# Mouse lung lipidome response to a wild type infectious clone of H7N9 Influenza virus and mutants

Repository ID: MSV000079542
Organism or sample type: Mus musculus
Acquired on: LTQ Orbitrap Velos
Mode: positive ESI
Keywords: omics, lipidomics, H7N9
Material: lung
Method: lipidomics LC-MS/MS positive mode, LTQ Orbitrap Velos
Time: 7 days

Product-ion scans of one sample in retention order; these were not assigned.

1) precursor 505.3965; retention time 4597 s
165.116=5
283.146=10
323.265=5
391.409=5
417.476=5
445.412=23
447.342=16
460.278=7
469.375=5
470.365=9
486.825=10
487.444=100
488.415=32
496.951=16

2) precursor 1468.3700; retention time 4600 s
602.615=19
734.854=36
790.891=16
874.888=21
941.652=24
1201.979=24
1234.334=17
1315.576=25
1336.622=29
1380.742=15
1409.945=15
1412.586=20
1450.545=100
1451.476=44

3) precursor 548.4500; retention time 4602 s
305.282=9
306.193=12
418.205=25
447.767=10
449.238=81
451.659=8
475.423=8
488.458=18
489.465=8
490.520=12
503.177=16
513.466=21
530.379=100
531.428=61

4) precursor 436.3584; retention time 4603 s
100.117=79
322.906=5
324.094=4
324.994=6
337.282=5
376.317=4
378.356=4
391.306=100
401.282=4
417.448=5
418.368=29
419.386=12

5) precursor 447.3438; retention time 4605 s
85.110=16
99.110=15
141.044=68
148.976=5
289.100=100
307.155=27
431.144=8

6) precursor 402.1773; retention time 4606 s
95.086=4
100.112=100
109.100=4
123.117=3
283.262=3
365.319=6
366.319=5
383.328=13
384.329=8

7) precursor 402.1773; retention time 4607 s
100.105=28
295.279=4
296.953=3
339.250=4
342.384=4
344.285=4
357.368=9
365.390=8
366.365=9
367.244=4
383.461=18
384.371=44
385.228=100

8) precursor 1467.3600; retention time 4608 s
325.262=50
365.391=63
676.775=49
706.805=67
918.625=54
1049.021=100
1076.286=49
1166.208=43
1177.597=55
1275.064=58
1369.792=40
1406.818=49
1411.818=34
1449.924=61

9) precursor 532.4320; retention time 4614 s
123.090=4
381.283=4
415.250=6
433.309=55
469.326=4
472.346=12
473.536=6
474.453=12
487.389=9
496.496=8
497.345=7
514.438=71
515.370=100
523.710=4

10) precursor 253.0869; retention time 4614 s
95.085=3
100.112=8
108.926=67
109.101=4
116.967=9
126.936=15
132.962=22
150.972=5
168.983=100
195.035=6
211.029=19
225.058=7
227.038=7
235.165=4

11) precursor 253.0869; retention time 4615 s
169.044=7
193.074=16
195.102=24
197.219=5
207.196=6
211.061=100
217.187=11
225.172=7
235.186=56

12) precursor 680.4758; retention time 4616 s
563.447=6
567.325=4
606.531=6
617.445=6
620.555=5
622.519=4
623.666=6
624.463=33
627.209=3
635.618=4
644.474=3
645.564=9
662.471=100
663.415=27

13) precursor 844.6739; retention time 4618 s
183.968=100
184.884=8
547.447=3
659.765=3
703.850=4
784.395=4
785.012=3
826.825=40
827.861=9

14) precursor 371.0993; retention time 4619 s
116.967=24
149.044=6
195.035=100
266.998=4
268.948=9
285.008=24
310.995=7
329.005=5
355.068=12

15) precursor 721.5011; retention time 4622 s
184.018=67
325.249=11
465.419=10
475.401=9
591.428=15
633.648=10
661.455=45
663.506=14
664.587=12
665.634=13
685.618=15
703.029=12
703.760=100
704.700=23

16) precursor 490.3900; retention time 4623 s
135.053=8
391.226=100
427.355=13
430.290=14
432.362=25
434.226=9
444.495=8
445.358=49
454.129=11
455.278=19
471.564=19
472.426=73
473.306=49
481.793=8

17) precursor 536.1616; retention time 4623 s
100.112=10
147.065=5
149.044=69
167.054=16
221.083=13
223.062=8
225.042=9
281.050=77
299.060=100
326.964=9
341.016=8
344.974=37
359.027=14
415.034=15

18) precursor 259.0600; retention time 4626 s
123.107=9
157.010=15
161.176=8
171.097=8
173.210=12
185.157=21
199.104=50
201.161=19
213.163=14
217.189=55
223.230=28
231.264=8
241.199=100
242.269=82

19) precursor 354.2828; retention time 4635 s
103.046=100
175.026=66
336.379=8
337.231=30

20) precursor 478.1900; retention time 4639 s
223.069=4
297.083=3
369.110=6
370.106=4
371.203=25
418.334=4
420.333=4
433.319=70
442.252=4
445.173=7
459.481=12
460.530=44
461.179=100

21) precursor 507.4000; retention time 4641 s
225.077=3
251.166=4
419.309=5
445.511=4
447.395=20
448.473=15
449.395=13
450.102=9
461.331=21
462.408=100
477.253=3
488.679=8
489.468=82
490.444=12

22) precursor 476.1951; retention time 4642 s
100.112=100
133.085=9
149.044=75
166.147=6
167.054=14
221.083=65
225.041=59
228.197=6
239.094=33
281.048=22
295.102=43
299.060=36
347.126=6
369.122=14

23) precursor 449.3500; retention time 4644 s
85.065=21
99.042=18
141.033=67
142.034=52
143.078=15
289.100=34
290.158=100
291.124=90
308.103=25
309.249=34
391.366=14
431.352=76
432.229=19
433.120=33

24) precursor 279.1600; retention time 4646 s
109.095=3
123.041=6
124.963=3
149.093=28
167.034=9
195.220=4
205.095=100
219.128=6
221.188=10
233.112=9
237.227=6
243.228=13
251.163=7
261.207=59

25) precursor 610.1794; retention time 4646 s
100.112=11
149.044=40
167.054=10
221.083=53
239.094=27
266.998=12
281.050=32
283.262=15
285.008=100
299.060=42
344.975=13
355.068=88
400.982=24
418.993=14

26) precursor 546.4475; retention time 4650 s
447.328=100
486.347=3
488.381=4
528.420=9
529.462=23

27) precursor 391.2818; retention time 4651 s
113.100=32
148.985=97
166.994=21
261.067=20
279.147=100
373.337=10

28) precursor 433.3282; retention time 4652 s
85.117=29
99.067=17
127.050=65
141.064=60
148.965=20
275.080=88
289.070=100
293.120=27
307.131=23
318.888=7
320.908=56
322.897=37
415.376=25
416.261=7

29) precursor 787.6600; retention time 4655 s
184.005=100
657.726=4
713.637=5
725.614=5
727.614=7
728.680=3
729.632=5
743.699=3
751.822=5
768.803=7
769.744=64
770.679=9

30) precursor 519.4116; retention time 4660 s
420.406=15
425.336=6
445.382=14
447.461=7
459.437=24
461.407=27
473.401=12
474.417=7
483.379=17
484.320=8
500.415=14
501.423=100
502.496=22
503.306=8

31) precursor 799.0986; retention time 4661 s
97.101=5
100.112=13
123.115=6
146.981=7
184.072=100
185.077=5
269.734=4
314.925=7
428.065=7
429.064=26
666.352=4
674.397=4
739.544=7
743.009=5

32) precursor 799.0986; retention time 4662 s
184.115=34
524.552=12
525.592=10
538.527=10
657.651=16
738.695=23
739.668=78
740.790=49
741.830=11
756.729=13
763.888=19
780.822=78
781.806=100
782.785=12

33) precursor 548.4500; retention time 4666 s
95.086=4
100.112=100
101.115=8
109.101=5
111.117=4
117.154=3
123.116=4
223.225=4
293.268=3
306.140=3
308.860=3
490.732=3

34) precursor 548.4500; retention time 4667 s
305.150=15
306.148=9
418.367=17
448.537=18
449.398=56
475.441=10
488.421=21
489.302=11
490.463=17
495.243=8
513.479=10
529.586=18
530.515=100
531.450=48

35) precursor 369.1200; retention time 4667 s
106.086=6
147.065=7
149.044=100
167.054=23
225.042=5
281.050=36
299.060=45
327.076=14
369.121=6

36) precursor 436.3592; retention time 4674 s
100.115=55
323.020=7
324.965=5
376.317=4
378.294=4
380.204=3
390.429=5
391.297=100
417.459=5
418.409=22
419.290=10

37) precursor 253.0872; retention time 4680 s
95.085=3
100.112=8
108.926=67
109.101=5
116.967=8
126.936=15
132.962=21
150.973=5
168.983=100
195.035=9
211.030=19
225.059=7
227.038=7
235.165=4

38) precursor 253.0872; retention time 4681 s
151.060=4
168.979=11
179.074=3
193.018=18
194.949=24
197.147=4
207.203=6
210.950=100
217.100=11
225.055=7
235.111=60
236.122=4

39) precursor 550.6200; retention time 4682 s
221.073=50
270.250=26
295.129=25
350.358=23
369.095=44
443.071=26
490.410=7
492.376=11
495.403=60
514.595=6
517.168=9
532.694=100
533.331=94
534.236=13

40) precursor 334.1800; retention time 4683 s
97.064=45
99.043=40
101.059=36
109.064=29
115.074=35
123.080=33
131.069=41
139.074=27
176.221=28
195.040=26
274.179=51
286.282=32
316.187=100
316.224=74

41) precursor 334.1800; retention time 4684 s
101.101=20
109.025=28
111.113=16
113.115=49
115.041=32
149.021=13
167.127=17
169.025=16
171.049=32
274.126=36
290.212=17
299.279=22
316.180=93
317.197=100

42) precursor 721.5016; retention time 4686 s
183.977=54
184.978=12
383.085=10
387.279=11
545.502=10
578.684=11
591.586=19
607.604=12
623.544=12
661.521=51
663.384=16
685.705=20
703.448=100
704.582=18

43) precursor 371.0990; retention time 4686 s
116.967=24
149.044=8
195.035=100
266.998=4
268.948=9
285.008=26
301.057=3
310.995=7
329.005=5
355.068=14

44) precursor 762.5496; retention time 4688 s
183.996=39
577.623=4
607.428=11
663.499=100
744.716=6

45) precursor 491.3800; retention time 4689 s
333.318=7
392.359=9
403.211=7
415.359=6
431.190=17
433.344=20
435.300=10
445.312=8
446.452=7
449.954=9
455.417=12
473.366=100
474.433=12
482.852=11

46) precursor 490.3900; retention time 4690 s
391.216=95
402.266=15
416.263=9
430.285=15
432.231=21
433.226=10
434.312=7
445.420=38
454.291=12
455.247=22
471.560=14
472.397=100
473.334=55
481.281=7

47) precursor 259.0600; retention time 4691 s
137.129=8
156.988=22
159.171=10
175.174=24
199.224=48
201.217=19
213.107=16
217.160=80
223.216=9
224.218=8
227.216=9
231.141=14
241.142=100
242.203=32

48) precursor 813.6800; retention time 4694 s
184.006=100
628.685=12
753.721=4
795.699=39
796.747=4

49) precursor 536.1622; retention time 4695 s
100.112=8
149.044=58
167.054=14
221.083=12
223.062=10
225.042=4
239.093=6
281.050=75
299.060=100
326.964=6
341.016=10
344.974=22
359.026=16
415.034=47

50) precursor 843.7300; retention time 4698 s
183.978=100
184.857=4
658.697=7
758.706=8
783.786=12
784.681=3
785.641=4
799.840=4
824.744=5
825.881=77
826.841=6

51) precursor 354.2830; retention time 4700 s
103.089=100
175.050=65
336.411=7
337.270=32

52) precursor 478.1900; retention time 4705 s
220.973=3
222.999=4
297.100=3
369.241=6
370.171=3
371.080=26
418.343=4
420.214=5
432.532=6
433.285=68
445.184=10
459.420=16
460.513=52
461.188=100

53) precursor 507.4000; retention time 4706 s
251.057=3
253.176=4
335.256=3
447.353=21
448.472=10
449.392=12
450.122=12
461.425=18
462.424=100
463.380=4
471.414=10
488.661=6
489.490=84
490.436=14

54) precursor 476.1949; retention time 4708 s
221.037=8
295.089=5
369.127=33
443.263=10
457.443=5
459.209=100

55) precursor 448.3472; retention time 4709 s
86.123=14
99.108=16
141.095=80
142.121=62
143.173=13
289.120=33
290.165=93
291.133=100
308.309=23
309.255=36
389.303=15
391.326=16
431.442=72
433.147=44

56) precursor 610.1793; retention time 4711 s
100.112=5
149.044=21
221.083=32
239.094=15
266.997=6
281.050=18
283.262=10
285.008=39
299.060=21
344.974=7
355.068=100
400.983=14
415.034=8
418.993=7

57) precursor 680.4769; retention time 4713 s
563.543=5
568.397=5
604.538=5
606.507=5
617.626=7
620.499=9
622.428=6
624.492=24
627.155=6
635.632=4
644.667=5
645.508=7
662.472=100
663.489=24

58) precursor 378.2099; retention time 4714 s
97.059=13
100.125=16
113.083=12
114.934=12
248.164=14
318.201=16
319.378=10
320.325=15
333.341=9
342.424=16
343.350=13
359.365=13
360.304=100
361.226=57

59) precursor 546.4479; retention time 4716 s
447.302=100
528.410=11
529.455=17

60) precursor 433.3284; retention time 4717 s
85.097=28
99.078=15
127.026=59
141.057=63
148.990=18
210.980=7
275.067=100
289.070=85
293.148=27
307.164=22
320.894=53
322.890=40
415.347=22
416.347=7

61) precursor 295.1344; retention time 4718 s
207.058=100
209.035=5
225.018=9
235.092=4
237.084=42
259.287=5
277.191=29

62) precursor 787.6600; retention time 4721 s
184.016=100
184.824=3
727.682=10
751.761=4
768.933=3
769.810=41
770.740=4

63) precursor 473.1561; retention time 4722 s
100.112=6
103.075=15
116.967=19
123.041=3
123.079=3
167.154=3
195.035=100
209.077=4
237.081=23
267.119=4
361.156=12
417.215=14

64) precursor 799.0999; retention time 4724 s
100.112=10
109.100=5
146.981=7
184.072=100
185.077=8
271.024=4
314.923=6
413.206=4
427.068=4
428.070=5
429.064=24
454.939=4
593.582=5
739.563=7

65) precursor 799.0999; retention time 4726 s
184.053=32
429.154=12
525.443=14
657.742=20
658.668=13
738.873=17
739.694=90
740.684=48
741.718=26
754.962=12
755.631=33
780.742=54
781.776=100
782.936=11

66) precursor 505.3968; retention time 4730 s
313.261=7
332.159=6
391.285=10
417.508=7
429.363=7
445.304=19
446.100=6
447.266=19
448.262=6
460.437=12
461.328=6
487.512=100
488.380=11
497.021=13

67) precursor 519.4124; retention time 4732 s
389.267=8
420.409=8
431.456=10
443.272=7
445.314=11
457.465=7
459.410=12
461.307=19
477.582=8
483.473=11
500.510=8
501.470=100
502.488=17
503.299=8

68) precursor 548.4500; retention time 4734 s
305.161=16
306.126=20
341.402=12
418.283=16
448.423=17
449.363=65
475.404=22
488.326=25
489.374=12
490.295=20
493.231=16
529.803=19
530.490=100
531.382=65

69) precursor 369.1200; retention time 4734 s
106.086=5
147.065=7
149.044=100
167.054=22
225.042=5
281.050=37
299.060=51
327.076=13
369.122=10

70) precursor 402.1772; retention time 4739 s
100.134=17
256.150=4
295.159=5
339.252=8
342.254=8
344.274=4
356.372=5
357.335=9
365.322=9
366.306=7
367.229=8
383.317=21
384.340=55
385.148=100

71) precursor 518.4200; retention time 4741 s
255.152=10
419.381=40
431.313=10
455.374=13
458.315=17
459.378=14
460.344=13
461.428=9
473.463=26
483.486=11
499.445=14
500.442=100
501.362=55
509.766=10

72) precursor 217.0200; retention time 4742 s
111.142=10
147.055=16
155.040=45
157.083=64
157.988=39
159.022=11
161.110=10
173.094=58
175.070=33
175.911=26
185.176=15
189.198=14
199.031=100
200.172=14

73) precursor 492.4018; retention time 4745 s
433.217=4
447.381=15
448.329=100
449.029=5
475.398=13

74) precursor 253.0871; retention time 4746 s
100.112=7
108.926=65
109.100=4
116.967=9
126.936=12
132.962=21
150.973=5
168.983=100
195.035=7
195.100=3
211.030=19
225.058=6
227.038=6
235.166=4

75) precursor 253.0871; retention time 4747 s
168.927=10
193.008=12
195.040=20
197.254=6
207.185=9
211.011=100
217.193=13
225.095=6
235.180=60
236.196=5

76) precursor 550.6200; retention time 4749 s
221.026=35
270.184=22
295.063=13
350.330=22
369.036=27
443.023=20
490.390=7
491.344=6
495.241=36
505.505=6
532.441=65
533.243=100
534.156=11
541.912=8

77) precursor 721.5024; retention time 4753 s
184.008=63
185.023=11
517.284=14
533.433=15
591.431=16
597.618=13
645.521=12
647.511=13
661.435=42
662.807=16
663.540=15
702.937=16
703.630=100
704.670=15

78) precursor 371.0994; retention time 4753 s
116.967=24
149.044=6
195.035=100
266.997=3
268.948=9
285.008=20
301.057=3
310.995=7
329.005=5
355.068=10

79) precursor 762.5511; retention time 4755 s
183.978=39
577.626=4
607.388=7
663.452=100
744.770=6

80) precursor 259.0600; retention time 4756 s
112.033=9
156.957=11
175.158=10
177.215=5
185.154=23
198.253=7
199.251=32
201.190=15
215.274=8
217.160=41
230.215=14
231.205=5
241.210=100
242.210=48

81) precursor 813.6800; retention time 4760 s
183.962=100
628.557=15
753.550=6
754.652=3
795.805=30

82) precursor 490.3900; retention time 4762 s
373.176=11
391.281=92
402.166=10
430.360=31
432.317=19
433.346=10
439.402=11
444.465=8
445.336=40
450.054=13
455.237=15
471.517=20
472.354=100
473.362=43

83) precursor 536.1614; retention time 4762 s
100.112=6
149.044=69
167.054=17
221.083=13
223.062=7
225.042=8
239.093=7
281.050=74
299.060=100
326.964=8
341.017=9
344.974=34
359.027=13
415.035=15

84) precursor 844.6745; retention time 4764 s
184.013=100
184.952=7
393.179=4
659.731=6
784.785=9
786.850=4
826.071=5
826.805=38
827.835=7

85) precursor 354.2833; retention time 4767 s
103.037=100
175.042=68
336.408=7
337.244=31

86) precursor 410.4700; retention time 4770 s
216.926=6
222.073=1
311.192=1
350.262=2
351.233=1
352.261=1
365.310=1
368.324=1
369.175=2
374.426=2
375.309=1
392.287=12
393.352=5
410.469=100

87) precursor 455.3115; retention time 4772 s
267.125=21
295.271=10
315.230=17
325.127=24
329.212=14
343.240=10
381.337=11
395.253=51
397.288=17
399.262=21
409.342=13
419.450=14
437.342=100
438.390=44

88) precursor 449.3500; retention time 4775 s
86.100=12
99.114=16
141.091=70
142.090=65
143.075=23
289.109=33
290.174=88
291.158=100
308.246=26
309.190=30
389.345=20
391.392=12
431.378=86
432.903=57

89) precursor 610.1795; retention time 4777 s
100.112=4
149.044=19
221.083=31
239.093=14
266.997=4
281.050=18
283.262=10
285.008=40
299.060=20
344.974=6
355.068=100
400.982=13
415.035=9
418.994=8

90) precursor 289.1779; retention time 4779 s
106.086=49
107.089=15
116.908=19
124.999=7
144.940=17
162.973=6
172.970=100
174.913=89
190.981=7
227.199=10
228.202=24
229.033=18
271.165=7
271.204=8

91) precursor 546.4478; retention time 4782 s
447.342=100
511.423=4
528.264=16
529.444=22
